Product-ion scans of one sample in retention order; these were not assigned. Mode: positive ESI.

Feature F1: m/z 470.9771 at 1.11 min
366.9850/61, 406.0206/50, 407.0456/67, 423.0196/350, 424.0493/133, 425.0300/142, 426.0237/46, 427.0118/49, 434.0118/125, 434.9880/270, 436.0037/48, 437.1019/43, 441.0264/999, 442.0346/251, 443.0008/103, 450.9530/60, 451.9897/130, 453.0266/976, 453.9753/267, 454.9835/107

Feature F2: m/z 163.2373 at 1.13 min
105.0842/161, 117.0216/280, 119.0527/270, 121.0668/63, 135.0523/209, 143.8932/999, 145.0696/273

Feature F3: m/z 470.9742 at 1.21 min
211.9620/68, 334.2184/50, 335.1396/490, 336.1241/67, 337.1299/114, 338.1503/235, 375.9805/45, 394.1075/66, 400.8879/65, 406.0437/98, 407.0063/116, 408.1799/45, 409.0335/91, 410.1138/80, 417.0607/48, 423.0001/204, 423.9744/176, 424.8045/50, 425.0541/105, 426.2688/123, 426.9830/107, 431.1170/49, 434.0580/172, 435.0429/324, 436.0165/104, 441.0432/594, 442.0008/171, 443.0226/92, 444.7574/51, 447.2823/52, 447.8687/54, 451.9482/336, 452.9588/999, 454.0249/409, 455.0154/57, 462.9357/49

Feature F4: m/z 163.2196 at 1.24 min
133.1779/721, 135.0531/999, 141.9853/140, 143.9188/550

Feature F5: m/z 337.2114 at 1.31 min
115.1015/53, 143.1007/255, 189.0341/822, 189.9956/61, 203.0937/56, 205.0819/999, 206.1043/125, 221.0668/180, 231.0568/272, 232.0238/66, 249.0470/372, 250.0659/51, 267.0786/758, 268.0452/108, 318.9928/45

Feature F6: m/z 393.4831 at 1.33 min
157.0806/41, 199.1247/73, 211.1177/96, 225.0474/41, 227.1014/57, 235.1474/42, 251.1152/98, 267.1660/221, 268.1534/999, 269.1526/442, 270.1189/80, 283.2108/44, 291.1983/55, 309.2101/98, 335.1868/134, 336.2634/75, 375.3014/56, 376.2024/161, 377.3765/48

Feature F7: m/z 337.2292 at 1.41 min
115.0887/59, 143.0620/313, 189.0451/820, 190.0360/113, 205.0842/913, 206.0842/200, 221.0814/105, 231.0609/262, 232.0839/48, 249.0717/292, 250.0463/48, 267.0320/999, 268.0285/128

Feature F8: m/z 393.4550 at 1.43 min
199.0700/69, 211.0959/138, 213.1001/77, 225.1572/50, 227.1268/53, 251.1031/102, 265.1556/42, 267.1605/274, 268.1373/999, 269.1394/406, 270.1684/56, 309.2361/61, 323.1109/57, 335.2115/107, 336.2783/51, 374.9189/41, 375.2924/67, 376.3015/123, 377.2481/72

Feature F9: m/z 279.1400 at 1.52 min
107.0349/233, 111.1162/310, 135.1155/93, 136.1158/153, 148.9602/90, 149.1809/223, 153.1153/157, 163.0836/149, 165.1466/150, 177.1781/146, 179.8703/132, 180.1271/93, 185.0847/144, 189.1685/298, 191.1875/189, 201.0277/471, 201.9600/152, 207.0221/222, 207.9679/96, 214.2718/116, 218.1783/102, 219.0989/999, 219.9189/125, 235.1857/480, 238.0047/265, 241.1779/200, 243.0458/457, 245.1919/115, 249.9571/289, 250.1877/353, 251.9593/249, 259.8688/120, 260.0722/170, 261.1136/501, 261.9280/148, 263.1185/278

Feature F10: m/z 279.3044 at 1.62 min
119.1270/159, 135.1344/188, 147.0531/146, 148.9958/296, 154.9280/278, 156.0215/124, 161.0815/120, 163.1158/272, 164.0481/170, 171.0213/113, 173.0220/211, 177.0994/123, 180.0855/102, 180.8970/127, 184.0844/132, 191.1157/128, 201.0896/500, 205.1201/134, 205.9912/235, 208.0784/179, 209.0649/297, 218.2090/104, 219.0160/999, 220.9589/133, 221.2745/204, 226.7411/99, 233.0218/187, 233.9603/125, 243.1761/187, 251.1421/280, 252.9122/177, 256.2717/268, 257.1858/159, 261.1785/712, 263.1298/124, 265.0843/227

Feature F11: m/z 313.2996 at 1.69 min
103.1399/356, 115.0213/119, 136.9303/103, 149.0389/160, 151.1465/269, 167.2093/244, 207.2407/159, 215.9282/206, 218.1158/116, 220.1152/110, 229.1468/140, 235.8967/302, 238.8141/132, 249.0638/161, 252.0746/284, 253.3034/141, 256.9623/235, 257.2206/596, 258.2146/172, 258.9589/207, 266.8034/152, 268.1783/236, 268.8001/175, 270.9810/150, 276.1783/118, 277.0979/157, 281.0022/325, 282.9575/440, 283.8787/191, 285.2338/97, 289.8810/172, 291.6805/999, 294.1577/300, 308.6780/140

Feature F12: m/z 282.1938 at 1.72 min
109.1275/75, 121.1361/57, 123.0985/58, 125.1330/63, 128.0629/72, 134.1061/90, 135.1513/232, 137.1346/132, 139.1532/75, 142.0581/53, 149.0965/128, 150.1963/54, 151.1202/68, 153.1649/93, 163.1034/145, 165.1847/111, 167.1017/53, 169.1756/55, 170.1334/55, 177.1425/179, 179.1571/57, 181.1458/100, 183.0368/118, 191.2039/87, 197.2337/87, 206.1386/56, 213.0657/59, 220.9463/69, 245.2205/124, 247.2226/968, 248.1627/270, 253.0751/61, 263.2269/612, 264.1340/147, 265.2212/999, 266.3229/117

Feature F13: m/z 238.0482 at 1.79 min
118.0841/47, 126.0846/42, 131.0533/49, 131.9901/54, 139.1468/54, 161.1779/55, 177.1191/66, 178.1780/55, 179.2094/64, 192.1119/55, 194.0937/118, 203.1077/63, 206.0740/999, 206.9845/111, 213.7862/49, 217.9330/59, 219.1106/327, 223.0216/85

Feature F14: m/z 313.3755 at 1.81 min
109.1381/999, 126.1692/330, 135.1017/188, 171.1777/173, 173.0418/225, 177.0531/240, 188.9280/241, 198.0372/180, 215.9099/328, 217.1469/321, 221.2408/249, 227.1953/285, 236.1696/200, 239.1806/254, 240.1152/241, 251.9924/305, 256.0538/253, 257.2327/782, 257.8344/176, 258.7714/254, 267.9771/179, 271.0842/195, 276.1782/282, 276.9906/269, 278.0220/188, 283.0274/221, 286.9325/363, 291.6798/232, 292.7410/169, 293.0270/185, 294.9552/447, 296.3390/852, 297.2418/320, 298.8342/271, 299.0709/365, 303.0201/583

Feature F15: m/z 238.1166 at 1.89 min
118.0788/227, 120.0214/56, 135.0978/162, 147.1043/49, 148.1467/75, 150.0381/201, 157.1466/47, 175.0149/63, 177.0531/80, 177.9330/60, 181.0219/60, 192.0488/63, 195.0375/94, 197.9281/62, 201.1609/63, 206.0205/999, 206.2279/90, 207.0366/169, 210.8342/80, 213.8377/85, 218.0028/47, 219.1231/597, 220.0113/113, 221.0538/225, 228.0211/50

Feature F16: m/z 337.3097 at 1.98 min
143.0474/270, 189.0569/786, 190.0464/84, 203.1107/57, 205.0822/999, 206.1115/200, 221.1035/126, 231.0437/287, 249.0513/430, 250.0370/87, 267.0587/899, 268.0760/139

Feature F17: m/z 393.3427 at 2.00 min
199.1093/80, 211.1535/113, 249.1304/95, 251.1251/216, 267.1241/306, 268.1416/999, 269.1773/469, 270.1544/76, 283.2303/85, 309.2052/72, 323.4021/45, 335.1840/153, 345.9771/44, 375.1852/51, 375.9308/52, 376.3207/121, 377.3007/57, 379.3246/41

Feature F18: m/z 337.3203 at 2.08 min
143.0844/304, 189.0455/792, 190.0441/62, 203.0739/50, 205.0792/999, 206.0995/172, 221.0641/181, 231.1119/238, 232.0673/60, 249.0284/290, 250.1104/51, 267.0497/734, 268.0784/172

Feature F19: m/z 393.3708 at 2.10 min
171.1289/66, 185.1145/59, 199.0818/110, 211.0686/92, 213.1697/58, 227.1173/49, 241.1066/77, 249.0861/46, 251.1319/82, 266.2301/41, 267.1288/262, 268.1297/999, 269.1633/611, 283.2089/56, 291.1539/54, 309.2665/84, 335.2916/137, 336.2204/52, 349.2031/41, 361.2548/46, 372.2990/47, 374.8840/42, 375.2781/96, 376.2840/117, 377.2847/54

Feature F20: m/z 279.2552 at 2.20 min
123.0191/179, 127.0212/66, 136.1155/106, 146.1780/103, 147.0034/177, 149.1745/374, 153.1099/251, 161.0527/99, 163.0861/165, 175.9592/170, 177.0563/116, 179.9691/399, 181.1945/150, 182.1526/114, 198.0219/115, 200.9595/102, 202.0845/103, 204.9889/344, 217.9282/69, 219.1200/999, 220.0067/498, 224.0841/115, 233.0331/215, 235.9284/130, 242.0221/144, 243.1220/129, 245.1764/175, 248.1473/72, 250.0925/320, 259.7468/168, 261.1693/547, 262.0887/141, 262.7903/161, 263.1087/162, 276.2415/103, 277.1194/153

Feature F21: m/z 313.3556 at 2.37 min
103.0212/151, 109.1122/132, 111.1452/124, 122.9593/166, 125.0521/133, 137.1341/508, 138.8699/145, 155.0380/165, 171.1465/191, 177.0218/177, 189.1469/213, 204.8345/168, 211.1159/132, 215.0533/275, 217.0524/338, 229.0841/154, 237.0218/324, 237.8969/152, 253.1156/178, 253.9087/318, 255.1725/177, 257.2597/999, 263.9593/160, 267.9512/240, 271.8969/212, 275.0222/184, 278.0605/150, 281.2539/196, 292.9632/170, 294.1262/127, 295.0281/144, 295.3214/290, 295.9786/465, 296.3087/275, 297.1232/160, 299.0210/135

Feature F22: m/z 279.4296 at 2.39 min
125.1115/266, 145.1438/146, 147.9986/205, 148.9048/144, 149.0807/267, 151.0269/191, 152.1780/121, 161.0792/164, 171.1156/365, 172.9806/250, 180.0220/204, 184.0840/157, 186.9281/191, 195.0129/245, 204.9969/159, 218.0218/151, 219.0042/999, 219.8031/126, 220.0529/200, 221.9278/131, 223.0218/365, 230.0532/117, 235.0120/126, 239.9285/139, 242.8421/111, 243.1544/254, 243.9174/255, 245.0970/128, 247.0222/109, 249.8687/177, 250.1825/173, 260.0531/138, 261.0624/440, 263.1687/182, 274.0846/206, 275.9595/125

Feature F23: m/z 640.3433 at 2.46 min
196.1401/999, 197.1172/136, 214.0686/436, 215.2093/89, 310.0953/117, 427.3279/306, 428.0240/96, 443.8346/117, 475.1156/100, 526.1166/117, 527.2120/273, 528.1923/144, 535.1783/111, 546.8356/78, 548.8209/127, 564.8945/78, 575.8940/132, 577.0850/127, 579.2689/149, 590.2091/85, 592.9781/182, 593.9753/118, 594.7993/138, 596.0630/287, 607.9608/82, 613.1487/114, 615.8990/110, 620.7667/103, 621.1212/99, 621.5289/216, 621.9319/77, 622.0956/119, 623.8274/101, 628.4594/81, 629.7785/164, 631.2095/80

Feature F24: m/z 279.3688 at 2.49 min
111.1400/273, 148.9269/394, 159.2093/267, 175.9898/117, 176.9126/246, 178.0839/164, 179.9889/269, 182.1079/132, 184.0529/120, 185.9902/159, 187.9282/347, 190.0845/227, 191.0843/141, 200.9098/151, 204.9203/360, 205.8031/216, 209.0668/696, 219.0238/999, 220.0237/490, 225.0230/161, 233.0842/157, 243.0034/362, 245.2338/474, 247.2718/120, 256.8345/187, 259.7787/438, 260.0851/184, 260.8935/220, 261.2069/731, 261.8382/241, 262.0037/132, 262.2431/179, 263.1899/122, 263.8354/148, 264.2723/141, 273.0357/156

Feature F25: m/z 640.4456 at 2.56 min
196.1275/999, 197.0556/115, 197.2440/173, 214.1606/755, 273.8658/125, 304.8362/132, 310.1158/148, 334.1054/134, 358.8345/147, 359.9307/167, 427.2084/425, 445.2721/124, 527.2068/279, 547.8243/182, 559.6155/118, 569.2722/127, 573.9907/174, 574.7131/116, 575.8342/123, 577.1195/175, 579.2109/151, 592.7112/278, 593.5964/129, 594.0515/151, 595.8073/243, 597.3452/154, 603.7941/131, 603.9960/189, 612.3621/193, 613.3335/195, 613.9594/175, 614.8973/134, 621.8936/174, 622.9214/240, 624.2100/163, 625.8721/153

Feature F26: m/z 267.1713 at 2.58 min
143.1026/260, 144.0579/62, 189.0151/732, 190.0065/91, 192.0844/64, 203.0927/94, 205.0828/999, 206.0237/80, 206.1612/62, 220.0246/81, 221.0135/230, 231.0682/61, 247.1665/163, 247.9237/41, 249.0222/351, 250.0390/73

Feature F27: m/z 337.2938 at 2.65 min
143.0760/227, 189.0402/638, 190.0761/76, 205.0922/999, 206.0971/176, 221.0865/130, 231.0848/167, 232.0057/49, 249.0262/266, 250.0968/49, 267.0276/694, 268.0286/105

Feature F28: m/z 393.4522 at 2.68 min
173.0723/49, 197.0797/78, 199.0688/111, 211.1031/48, 215.1092/46, 225.1524/57, 249.1193/48, 251.1389/166, 265.1763/55, 267.1443/203, 268.1297/999, 269.1233/362, 270.1516/45, 291.2191/52, 323.1618/46, 335.2404/236, 375.1429/65, 376.3559/151, 377.3377/56

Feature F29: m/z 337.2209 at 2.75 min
143.0660/284, 144.1140/51, 189.0179/924, 190.0252/90, 205.0744/999, 206.0811/220, 221.0332/172, 231.0549/338, 232.1175/69, 249.0682/415, 250.0300/65, 267.0359/921, 268.0209/77

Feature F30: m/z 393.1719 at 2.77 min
149.0588/69, 199.0600/90, 211.0755/82, 215.1018/80, 225.1774/51, 249.0985/76, 251.1168/105, 267.1351/180, 268.1292/999, 269.1884/331, 279.0218/50, 279.9960/50, 309.1932/50, 335.2540/182, 375.2595/119, 376.2652/149

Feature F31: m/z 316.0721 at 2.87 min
115.0986/195, 118.0217/145, 123.1569/999, 152.1799/228, 156.1016/270, 210.0131/172, 216.2122/197, 218.9286/200, 228.9557/120, 232.0850/117, 240.1631/186, 244.2410/168, 245.9280/243, 253.1138/128, 255.0599/594, 256.9761/254, 259.2420/201, 274.8613/213, 277.1795/119, 279.0844/213, 281.0529/117, 286.8849/453, 287.0364/145, 287.3362/192, 291.9362/327, 292.3285/398, 292.9252/124, 293.8405/161, 296.3547/481, 297.1920/172, 298.0161/248, 299.0404/293, 299.2066/256, 300.8984/229, 302.0841/132, 306.1215/396

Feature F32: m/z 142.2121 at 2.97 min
114.1639/802, 115.1153/643, 124.1148/999

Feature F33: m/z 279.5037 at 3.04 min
131.1157/152, 133.0843/182, 149.0896/619, 167.0330/385, 176.1470/257, 177.1436/280, 180.0897/727, 181.0532/273, 187.2094/261, 188.0529/341, 197.0217/308, 200.9422/405, 204.8721/410, 208.0173/192, 219.0193/619, 219.9383/359, 220.9873/283, 225.1470/265, 228.1497/415, 229.9838/279, 233.2187/243, 235.0501/243, 236.9754/213, 243.0331/288, 244.2717/176, 245.1081/500, 249.8937/173, 257.3033/152, 257.9725/212, 258.2772/154, 260.8442/339, 261.2421/373, 261.9547/349, 262.2153/172, 263.1550/999, 276.1158/376

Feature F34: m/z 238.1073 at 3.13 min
118.0315/79, 121.1405/53, 125.1452/94, 126.0997/78, 177.0608/43, 191.9953/49, 193.0782/163, 206.0552/999, 208.9864/69, 218.0831/58, 219.2764/231, 220.9244/89, 221.1386/62

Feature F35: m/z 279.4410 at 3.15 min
109.0024/575, 125.0846/181, 138.0081/228, 149.1461/216, 152.1774/389, 166.9596/175, 173.0529/270, 176.0552/521, 177.2102/272, 180.1316/328, 182.0215/201, 193.2096/198, 193.8969/240, 196.0218/246, 201.0185/790, 201.9590/239, 211.9908/247, 219.0540/915, 220.0349/544, 223.1086/844, 231.1779/261, 233.1472/194, 234.9890/504, 237.1271/810, 243.2412/261, 245.0842/175, 246.0844/293, 248.0529/247, 259.1465/185, 259.9856/184, 261.1962/999, 263.1683/242, 277.9282/213

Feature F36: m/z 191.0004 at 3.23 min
130.8966/63, 143.0877/441, 147.1776/61, 153.9909/61, 161.0073/84, 163.0534/999, 172.0535/69, 173.2029/64

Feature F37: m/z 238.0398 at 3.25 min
118.0958/70, 132.9463/43, 136.1706/109, 139.0533/44, 159.0653/46, 161.1288/52, 178.1772/67, 190.9113/81, 191.1483/67, 192.0340/300, 195.0097/119, 201.1159/59, 203.0765/90, 204.9337/42, 206.0302/999, 207.0490/65, 207.9036/85, 218.1254/101, 219.0489/113, 220.0411/183, 221.0364/77, 221.2699/43

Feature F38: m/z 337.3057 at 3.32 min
143.0335/239, 189.0303/709, 190.0609/77, 203.0520/45, 205.0764/999, 206.0898/151, 221.0960/125, 231.0769/220, 232.0354/49, 249.0521/268, 250.0604/77, 267.0543/769, 268.1004/69

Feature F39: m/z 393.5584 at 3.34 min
173.1047/60, 199.1770/98, 211.1277/94, 213.1059/80, 225.0232/51, 241.1065/53, 249.1170/42, 251.1787/91, 253.2275/47, 265.1407/53, 266.0805/49, 267.1055/355, 268.1311/999, 269.1625/568, 270.1290/79, 283.1868/78, 297.1761/48, 309.1562/66, 310.2210/55, 329.9947/42, 335.2905/212, 336.1771/51, 337.2359/41, 374.0522/45, 375.1216/67, 375.3904/45, 376.3362/115, 377.0376/45, 385.6971/44

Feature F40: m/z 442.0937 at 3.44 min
405.9963/549, 406.9956/161, 423.9731/999, 424.9721/238, 425.9925/43

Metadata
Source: Fungi
Acquired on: amaZon X
Preparation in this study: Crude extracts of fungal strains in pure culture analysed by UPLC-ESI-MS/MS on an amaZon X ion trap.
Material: crude extract of pure fungal culture
Setting: root endosphere isolate
Method: UPLC-ESI-MS/MS, amaZon X
Dataset: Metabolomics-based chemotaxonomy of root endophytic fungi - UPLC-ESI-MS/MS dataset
